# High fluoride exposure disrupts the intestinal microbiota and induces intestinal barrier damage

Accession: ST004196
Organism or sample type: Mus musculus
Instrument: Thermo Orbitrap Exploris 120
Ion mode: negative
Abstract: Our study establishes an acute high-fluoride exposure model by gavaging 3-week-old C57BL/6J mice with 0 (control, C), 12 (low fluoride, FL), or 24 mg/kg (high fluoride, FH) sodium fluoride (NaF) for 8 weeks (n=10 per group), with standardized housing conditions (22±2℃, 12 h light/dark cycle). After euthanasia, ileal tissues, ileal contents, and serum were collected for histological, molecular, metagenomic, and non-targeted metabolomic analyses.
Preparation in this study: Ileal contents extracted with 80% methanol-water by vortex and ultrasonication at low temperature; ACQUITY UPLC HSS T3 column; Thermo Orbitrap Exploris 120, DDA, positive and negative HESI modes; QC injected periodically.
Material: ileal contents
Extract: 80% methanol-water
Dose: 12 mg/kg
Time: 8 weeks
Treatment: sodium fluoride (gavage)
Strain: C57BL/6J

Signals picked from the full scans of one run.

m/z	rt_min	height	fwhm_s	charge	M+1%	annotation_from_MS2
287.0490	0.61	5.8e6	1	1	9
426.0223	0.61	3.9e6	1	-	-
124.0071	0.61	1.1e8	4	1	2
293.0418	0.61	1.5e7	2	1	8
417.9995	0.61	6.3e6	2	1	8
286.9773	0.61	4.5e6	2	-	-
315.0802	0.61	4.2e6	1	1	10
543.0142	0.61	3.3e6	1	1	13
132.0299	0.62	1.3e8	3	1	5	C4H6NO4-
271.0033	0.62	4.2e7	2	1	4
174.0880	0.62	1.2e7	3	1	7
352.1207	0.62	6.2e6	2	-	-
521.0322	0.62	5.5e6	2	1	12
396.0176	0.62	3.3e6	2	-	-
146.0455	0.62	1.1e8	3	1	5	C5H9NO4 [M-H]-
249.0215	0.62	4.2e7	3	1	4	C4H13N2O6S2-
499.0503	0.62	7.8e6	2	1	13
299.1024	0.62	6.2e6	3	1	8
210.0646	0.62	3.8e6	3	1	7
215.0323	0.63	4.9e7	3	1	7
181.9656	0.63	5.4e6	4	-	-
204.0040	0.63	5.0e6	4	-	-
233.0773	0.63	3.9e6	3	1	8
195.0505	0.63	3.2e7	3	1	6	C6H12O7 [M-H]-
193.0349	0.64	6.2e7	3	1	8	C6H9O7-
324.0928	0.64	6.5e6	4	1	13	N-Glycolylneuraminic acid, C11H19NO10 [M-H]-
274.1038	0.64	6.4e6	3	1	15	C10H16N3O6-
505.1052	0.64	3.7e6	2	1	16
130.0619	0.64	3.5e6	2	-	-
229.0115	0.64	3.4e6	3	1	8
199.9688	0.65	1.2e8	4	1	3
433.1122	0.65	1.2e7	3	1	14
507.1491	0.65	3.5e6	3	1	18
308.0979	0.65	5.8e7	3	1	13	C11H18NO9-
344.0743	0.65	9.4e6	3	1	11	C11H19ClNO9-
135.0296	0.65	7.3e6	2	-	-
162.8387	0.65	6.3e6	5	-	-
160.8416	0.65	6.1e6	5	-	-
346.9648	0.65	3.4e6	4	-	-
256.0586	0.65	1.7e8	3	1	8
185.0218	0.65	3.0e7	3	1	5
345.0962	0.65	8.7e6	2	1	15
418.1110	0.65	8.5e6	3	1	16
353.1190	0.65	5.4e6	3	1	12
367.1347	0.65	4.1e6	3	1	21
124.9911	0.65	3.4e6	4	-	-
283.0776	0.66	2.0e7	2	1	8
197.8075	0.67	8.3e7	3	1	2
195.8105	0.67	6.6e7	3	-	-
201.8016	0.67	8.6e6	3	-	-
193.8151	0.67	3.8e6	3	-	-
80.9747	0.67	3.3e6	4	-	-
278.0542	0.67	9.4e6	1	1	8
96.9694	0.67	7.6e6	4	-	-
105.0191	0.67	7.5e6	2	-	-	C3H5O4-
110.9850	0.67	4.4e6	6	-	-	CH4O4P-
247.0930	0.68	1.2e7	2	1	10
179.0557	0.68	1.1e7	2	1	7
275.0878	0.68	1.7e7	2	1	11	C10H15N2O7-
199.0374	0.68	4.1e6	2	1	7
110.9755	0.69	4.6e6	4	-	-
217.0825	0.69	4.5e6	2	1	10
250.0385	0.69	3.7e6	2	1	9
167.0206	0.69	9.1e7	2	1	6	C5H3N4O3-
133.0139	0.69	8.3e7	2	1	4
335.0485	0.69	6.0e7	1	1	10
292.0350	0.69	1.2e7	2	-	-
243.0617	0.69	1.1e7	2	1	9
301.0419	0.69	9.6e6	2	1	8
203.0669	0.69	9.3e6	2	1	7
367.9966	0.69	8.1e6	2	1	11
326.0640	0.69	5.9e6	2	1	15	C11H17ClNO8-
290.0876	0.69	4.2e6	2	1	15
279.0383	0.70	1.2e7	2	1	10
224.9792	0.70	4.1e6	2	-	-
96.9694	0.71	6.8e6	1	-	-
96.9694	0.72	6.7e6	3	-	-
94.9249	0.72	3.3e6	4	-	-
92.9278	0.72	4.4e6	4	-	-
263.0434	0.74	8.0e6	5	1	10
110.9755	0.74	3.7e6	1	-	-
128.0350	0.76	4.6e6	4	1	6	C5H6NO3-
110.9755	0.77	3.7e6	2	-	-
89.0243	0.79	1.5e7	2	1	3
124.0071	0.80	1.4e7	1	-	-	C2H7NO3S [M-H]-
132.0299	0.80	7.1e6	1	-	-
89.0242	0.80	1.7e7	4	-	-
111.0198	0.80	3.3e6	5	-	-
91.0035	0.85	3.9e6	12	-	-
133.0140	0.87	1.4e7	4	-	-
290.0875	0.90	4.0e6	4	1	13	C11H16NO8-
254.9811	0.92	4.2e6	3	1	7	C6H7O9S-
133.0140	0.93	6.5e6	1	-	-
150.0418	0.93	4.6e6	1	1	5	C5H4N5O-
203.0669	0.93	3.5e6	2	1	8
335.0484	0.95	1.9e8	2	1	10	C10H7N8O6-
167.0206	0.95	1.3e8	2	1	5	C5H3N4O3-
89.0242	0.95	9.8e7	2	1	3	C3H5O3-
264.9878	0.95	2.0e7	2	1	5
111.0197	0.95	1.5e7	2	1	4
191.0193	0.95	6.0e6	2	1	8	Citric acid, C6H8O7 [M-H]-
490.0736	0.95	4.3e6	1	1	15
322.0454	0.95	4.2e6	2	1	9
261.0722	0.95	4.1e6	2	1	9
174.0404	0.95	4.1e6	1	1	6
209.0121	0.95	4.0e6	2	1	6	C6H9O6S-
243.0617	0.95	1.1e7	3	1	11
289.0670	0.95	8.6e6	2	1	12
411.0894	0.95	7.2e6	2	1	16
333.0931	0.95	5.8e6	2	1	15	C12H17N2O9-
296.0630	0.95	5.2e6	1	1	11
148.0434	0.95	4.6e6	2	-	-
128.0350	0.96	4.3e7	1	1	5	C5H6NO3-
372.1037	0.96	9.4e6	2	1	15
279.0386	0.96	9.1e6	3	1	9
160.0611	0.97	6.0e6	2	1	7
188.0560	0.99	6.6e6	3	1	8	N-acetyl-dl-glutamic acid, C7H11NO5 [M-H]-
383.1213	1.00	7.3e6	3	1	20	C18H20N2NaO6-
180.0661	1.01	7.0e7	2	1	10
361.1393	1.01	1.3e7	2	1	19	C18H21N2O6-
596.1324	1.01	6.1e6	3	1	35
245.1137	1.01	8.0e6	2	1	10	C10H17N2O5-
206.0488	1.02	4.6e6	4	-	-
96.9599	1.03	2.3e7	23	-	-
408.1402	1.05	4.5e6	2	1	20	C18H22N3O8-
91.0035	1.05	4.1e6	7	-	-
325.0337	1.05	6.8e6	2	1	10
273.0721	1.06	7.9e7	2	1	11
263.0434	1.06	6.9e7	2	1	10
227.0668	1.06	3.7e7	2	1	10
290.0623	1.06	1.3e7	3	1	10
343.0773	1.06	7.0e6	2	1	15
345.0929	1.07	1.4e7	2	1	12
115.0034	1.07	5.9e6	3	1	5
91.0035	1.07	4.2e6	1	-	-
117.0190	1.08	5.6e7	3	1	5
358.1245	1.08	5.0e6	2	1	16
266.0888	1.08	8.7e7	2	1	10	C10H12N5O4-
533.1851	1.08	1.3e7	2	1	25	C20H25N10O8-
302.0654	1.08	7.6e6	3	1	11
364.0552	1.08	5.9e6	2	1	10
397.1467	1.09	4.7e6	2	1	18
130.0507	1.10	1.6e7	3	1	5
518.1743	1.10	5.5e6	2	1	24
103.0398	1.11	1.9e7	3	1	4
262.1290	1.11	3.3e6	2	1	11	C11H20NO6-
251.0779	1.11	6.9e7	3	1	11
287.0546	1.11	6.4e6	3	1	11
130.0870	1.11	5.9e6	1	1	7	C6H12NO2-
130.0870	1.13	6.8e6	2	1	6	C6H12NO2-
276.0170	1.13	8.1e6	6	1	10
167.0207	1.13	5.8e6	5	1	7	C5H4N4O3 [M-H]-
361.1056	1.13	4.0e6	4	1	16
237.0909	1.15	1.5e7	3	1	7	C8H17N2O4S-
89.0242	1.15	6.0e6	10	-	-	C3H5O3-
267.0729	1.15	3.5e6	3	1	10
213.1240	1.16	5.0e6	5	1	11	C10H17N2O3-
182.0455	1.16	4.8e6	3	1	8
293.0539	1.21	5.6e6	4	1	11	C10H14ClN2O6-
320.0728	1.21	5.1e6	4	1	11
257.0773	1.22	4.1e6	4	1	10
303.0827	1.22	4.1e6	4	1	12	5-Methyluridine, C10H14N2O6 [M+HCOO]-
89.0242	1.41	4.3e6	2	-	-	C3H5O3-
89.0242	1.43	4.2e6	4	-	-	C3H5O3-
281.0885	1.47	3.4e6	6	1	12
245.1137	1.53	2.1e7	5	1	11	C10H17N2O5-
89.0242	1.53	4.1e6	1	-	-	C3H5O3-
89.0242	1.56	4.0e6	2	-	-	C3H5O3-
91.0035	1.60	4.6e6	34	-	-
241.0824	1.62	2.3e7	7	1	11
277.0590	1.62	1.7e7	7	1	11
287.0876	1.62	6.3e7	7	1	12	C11H15N2O7-
277.0855	1.63	1.5e7	5	1	11
91.0035	1.68	4.3e6	6	-	-
89.0242	1.70	4.0e6	5	-	-
304.0778	1.74	8.1e6	3	1	11
277.0590	1.74	1.4e7	4	1	10
89.0242	1.75	4.0e6	3	-	-
429.0742	1.77	1.1e7	7	1	23
164.0713	1.78	9.5e6	5	1	9	C9H11NO2 [M-H]-
91.0035	1.78	4.5e6	58	-	-
419.0455	1.78	3.9e6	6	1	21
89.0242	1.80	4.0e6	3	-	-
289.9437	1.81	3.9e6	8	1	10
310.0012	1.82	5.1e6	13	1	13
89.0242	1.87	3.9e6	5	-	-
309.1084	1.96	8.8e6	7	1	15	Glutamyltyrosine, C14H18N2O6 [M-H]-
187.1084	2.14	4.1e6	6	1	9
89.0242	2.17	3.5e6	6	-	-	C3H5O3-
218.1029	2.21	6.6e6	7	1	9	C9H16NO5-
89.0242	2.24	3.6e6	7	-	-	C3H5O3-
190.9280	2.32	3.5e6	64	-	-
187.8606	2.33	3.3e6	68	-	-
89.0242	2.36	3.5e6	3	-	-	C3H5O3-
89.0242	2.43	3.4e6	6	-	-	C3H5O3-
89.0242	2.54	3.4e6	4	-	-	C3H5O3-
89.0242	2.61	3.5e6	4	-	-	C3H5O3-
89.0242	2.64	3.4e6	2	-	-	C3H5O3-
89.0242	2.69	3.5e6	3	-	-	C3H5O3-
89.0242	2.72	3.5e6	2	-	-	C3H5O3-
89.0242	2.83	3.5e6	3	-	-	C3H5O3-
89.0242	2.85	3.5e6	2	-	-	C3H5O3-
89.0243	2.87	3.3e6	2	-	-	C3H5O3-
259.1291	3.08	6.9e7	2	1	12	C11H19N2O5-
221.0926	3.08	3.3e6	2	1	12	C11H13N2O3-
203.0820	3.09	1.1e8	2	1	12
407.1711	3.09	7.3e7	2	1	24	C22H23N4O4-
665.1801	3.09	3.8e6	3	1	37
89.0242	3.09	3.5e6	2	-	-
293.0773	3.11	3.6e6	2	1	15	C13H13N2O6-
198.0322	3.12	1.5e7	2	1	10
265.1187	3.12	3.7e6	2	1	14	C13H18N2O4 [M-H]-
181.0502	3.13	3.3e6	2	1	10
89.0242	3.15	3.6e6	3	-	-
259.1290	3.16	1.5e8	2	1	12
519.2658	3.16	2.5e7	2	1	25	C22H39N4O10-
190.0538	3.22	4.4e7	2	1	7
463.1492	3.22	3.6e6	2	1	21
89.0242	3.22	3.5e6	4	-	-	C3H5O3-
369.1769	3.27	4.5e6	2	1	18	C16H25N4O6-
388.1713	3.28	5.7e6	2	1	16	C16H26N3O8-
293.1134	3.29	6.9e7	2	1	15
587.2347	3.29	6.0e6	2	1	33	C28H35N4O10-
228.0873	3.35	3.9e6	6	1	10	C10H14NO5-
214.1081	3.36	6.7e6	2	1	11	C10H16NO4-
206.0454	3.36	6.6e6	2	-	-
89.0242	3.38	3.3e6	2	-	-	C3H5O3-
230.1028	3.39	2.0e7	2	1	11
216.1237	3.39	1.2e7	2	1	11	C10H18NO4-
273.0069	3.42	4.2e6	3	1	12	C10H9O7S-
129.0554	3.43	4.9e6	5	1	6
332.1245	3.43	1.1e7	2	1	17
260.1498	3.46	4.3e6	2	1	13	C12H22NO5-
243.1709	3.48	3.9e6	2	1	11	C12H23N2O3-
383.0431	3.49	3.8e6	4	1	17	C16H15O9S-
381.0750	3.52	7.3e6	3	1	18	C16H17N2O7S-
89.0242	3.52	3.5e6	10	-	-	C3H5O3-
495.1175	3.53	1.0e8	2	1	23
348.0859	3.53	1.3e7	2	1	12
447.1542	3.53	3.9e6	2	1	18
89.0242	3.55	3.3e6	2	-	-	C3H5O3-
129.0554	3.56	5.1e6	1	-	-
129.0554	3.58	7.4e6	2	1	6
293.0628	3.59	4.2e6	3	1	10
438.0967	3.59	3.6e6	3	1	21
365.1959	3.60	4.1e6	2	1	21
381.0750	3.61	8.4e6	3	1	17	C16H17N2O7S-
277.1551	3.61	5.5e6	2	1	15
89.0242	3.61	3.3e6	3	-	-	C3H5O3-
217.1076	3.65	5.7e6	2	1	11	C10H17O5-
89.0242	3.66	3.3e6	8	-	-	C3H5O3-
528.2626	3.67	9.1e6	3	1	29
349.1494	3.71	5.0e6	2	1	16	C15H25O9-
202.1080	3.73	4.5e6	2	1	9	C9H16NO4-
187.0066	3.74	4.2e6	4	1	7
369.1114	3.75	8.0e6	4	1	18	C16H21N2O6S-
379.2114	3.75	7.8e6	2	1	22
217.1076	3.77	3.5e6	2	1	10	C10H17O5-
447.0919	3.79	1.2e7	2	1	21	C21H19O11-
500.2669	3.80	3.3e8	3	1	29
503.2656	3.80	4.5e6	3	1	19
242.1391	3.80	4.0e6	2	1	13	C12H20NO4-
383.1269	3.81	2.4e7	4	1	18	C17H23N2O6S-
376.1423	3.82	4.0e6	6	1	21
89.0242	3.83	3.5e6	8	-	-	C3H5O3-
385.1427	3.84	1.0e7	3	1	20
91.0035	3.84	5.9e6	11	-	-
512.2675	3.85	1.7e7	3	1	30
393.0636	3.85	6.6e6	4	1	19	C18H17O8S-
530.2777	3.87	8.4e7	5	1	29
528.2623	3.89	1.9e7	4	1	29
563.3801	3.90	7.9e6	3	1	32
301.1648	3.90	3.6e6	2	1	19	C15H25O6-
498.2518	3.91	1.8e7	3	1	28
375.1648	3.93	1.7e7	2	1	20	C17H27O9-
381.2270	3.94	7.4e6	2	1	24
329.1022	3.94	4.6e6	2	1	17	C18H17O6-
561.3644	3.96	1.7e7	2	1	36	C30H49N4O6-
91.0034	3.97	5.5e6	4	-	-
377.1957	3.97	3.8e6	2	1	32
204.0661	3.97	5.8e6	2	1	12	C11H10NO3-
89.0242	3.97	3.3e6	45	-	-	C3H5O3-
187.0971	3.98	5.1e6	3	1	11	C9H15O4-
510.2520	4.01	6.3e6	4	1	32
514.2823	4.03	4.2e8	4	1	30
484.2726	4.03	1.1e7	3	1	41
517.2828	4.03	5.2e6	5	1	19
547.2934	4.03	3.7e6	5	1	32
379.0956	4.05	6.7e6	3	1	19
379.2113	4.06	5.3e6	2	1	22
535.3737	4.07	3.3e6	2	1	37
512.2671	4.08	2.8e8	5	1	30
421.2582	4.08	1.0e7	3	1	25
321.0429	4.08	1.2e7	7	1	15	C15H13O6S-
337.0378	4.08	3.4e6	6	1	24	C15H13O7S-
535.3376	4.09	7.1e6	2	1	30	C29H47N2O7-
563.3800	4.10	2.4e7	2	1	31
609.3856	4.10	4.4e6	2	1	38
467.2637	4.10	3.6e7	3	1	30	C25H39O8-
515.1547	4.10	3.6e6	2	1	29
415.1961	4.11	4.9e6	3	1	21	C20H31O9-
351.0531	4.11	5.1e6	5	1	19	C16H15O7S-
498.2883	4.13	1.4e7	3	1	29	C26H44NO6S-
519.3067	4.14	4.7e6	2	1	32	C28H43N2O7-
936.5480	4.14	3.5e6	7	1	55
533.3221	4.15	3.4e6	2	1	34	C29H45N2O7-
494.3110	4.15	7.5e6	2	1	32	C27H44NO7-
453.2846	4.16	3.4e6	3	1	29
423.2737	4.17	5.4e7	5	1	26	C24H39O6-
469.2791	4.17	1.7e8	4	1	28
847.5550	4.17	2.3e7	2	1	54
459.2506	4.17	9.2e6	4	1	26	C24H40ClO6-
583.3113	4.17	4.0e6	3	1	41	C30H47O11-
377.0687	4.18	2.9e7	5	1	20	C18H17O7S-
467.2638	4.18	1.5e7	5	1	27	C25H39O8-
845.5396	4.18	4.2e6	2	1	47
464.3005	4.19	2.5e7	2	1	29	C26H42NO6-
421.2582	4.19	1.3e7	3	1	27	C24H37O6-
569.3317	4.20	1.5e7	3	1	32
540.2987	4.21	1.2e7	2	1	34	C28H46NO7S-
492.2954	4.21	8.6e6	2	1	32	C27H42NO7-
615.3372	4.21	4.0e6	2	1	31	C31H51O12-
608.3425	4.22	3.3e6	2	1	37
567.3162	4.22	1.4e7	2	1	33
547.2933	4.22	4.2e6	6	1	31
483.2045	4.24	2.0e7	4	1	27
583.3113	4.24	7.8e6	2	1	34
415.1961	4.24	6.1e6	2	1	19	C20H31O9-
271.1544	4.24	5.0e6	2	1	18	C14H23O5-
296.6161	4.26	1.1e7	13	2	29
491.2634	4.26	4.4e6	3	1	32	C27H39O8-
938.5641	4.26	3.8e6	3	1	55
498.2883	4.27	2.4e7	6	1	30
514.2826	4.27	2.7e8	4	1	31
517.2824	4.27	3.6e6	4	1	23
464.3005	4.28	2.8e7	2	1	29
397.0223	4.28	6.1e6	5	1	19	C16H13O10S-
453.2844	4.30	3.7e7	2	1	27
407.2790	4.30	1.8e7	2	1	26	C24H39O5-
496.2726	4.30	1.7e7	4	1	29
421.2583	4.30	8.8e6	5	1	26	C24H37O6-
91.0035	4.30	5.5e6	37	-	-
521.3222	4.31	8.8e6	2	1	35
535.3376	4.32	1.1e7	2	1	32	C29H47N2O7-
462.2847	4.32	3.2e7	3	1	31
811.5343	4.34	3.4e6	2	1	52
451.2689	4.34	1.9e7	3	1	27	C25H39O7-
405.2634	4.34	3.3e6	3	1	27	C24H37O5-
425.2533	4.36	3.6e6	2	1	25
361.2008	4.37	1.3e7	2	1	24
429.2119	4.37	3.6e6	3	1	23	C21H33O9-
570.3421	4.38	7.5e6	5	1	39
365.2322	4.38	8.9e6	3	1	23
478.3163	4.38	7.4e6	3	1	32
485.2202	4.39	4.3e7	4	1	27
553.3369	4.39	5.3e6	2	1	32	C30H49O9-
542.3144	4.39	2.0e7	2	1	31	C28H48NO7S-
494.3111	4.39	1.7e7	2	1	28	C27H44NO7-
476.3005	4.41	4.1e6	3	1	30
459.2507	4.42	6.7e6	3	1	28	C24H40ClO6-
541.2097	4.42	4.9e6	3	1	36
469.2792	4.42	2.6e8	3	1	27
847.5554	4.42	2.7e7	2	1	56
909.5014	4.42	5.2e6	3	1	54
831.5604	4.43	5.7e7	2	1	49
911.5169	4.43	5.2e7	3	1	54
453.2844	4.43	1.5e8	3	1	29
407.2789	4.43	8.3e7	3	1	27
895.5220	4.43	7.0e7	3	1	51
815.5656	4.43	3.1e7	2	1	51	C48H79O10-
489.2381	4.43	1.5e7	2	-	-
893.5062	4.44	5.2e6	6	-	-
443.2558	4.44	5.6e6	3	1	33
490.2342	4.44	4.1e6	6	-	-
487.2355	4.45	3.9e8	6	1	27
587.1611	4.46	3.9e6	6	1	42
568.3266	4.46	1.7e7	3	1	40	C33H46NO7-
529.2828	4.47	1.4e7	6	1	31
403.2477	4.48	5.2e6	2	1	28	C24H35O5-
817.4753	4.48	3.3e6	3	1	57
329.2324	4.49	1.9e7	3	1	21
545.2778	4.49	9.7e6	4	1	31	C27H45O9S-
405.2635	4.49	8.6e6	3	1	27
449.2534	4.49	5.5e6	3	1	35	C25H37O7-
451.2690	4.49	1.1e7	4	1	29	C25H39O7-
134.8943	4.49	3.6e6	10	-	-
485.2902	4.50	3.5e6	2	1	30
423.2739	4.51	3.3e7	2	1	26	C24H39O6-
531.2985	4.51	1.6e7	4	1	31
891.4912	4.51	3.6e6	3	1	55
515.2666	4.51	3.5e6	3	1	27
469.2255	4.52	5.5e6	3	1	28
952.5439	4.52	4.8e6	2	1	64
464.3005	4.52	4.8e7	2	1	31
564.2257	4.52	3.7e6	2	1	31
831.5604	4.53	1.0e7	1	1	52
90.6179	4.53	4.5e6	2	-	-
895.5223	4.53	3.2e7	4	1	54
872.5874	4.53	7.7e6	2	1	57
453.2841	4.54	5.9e8	6	1	28
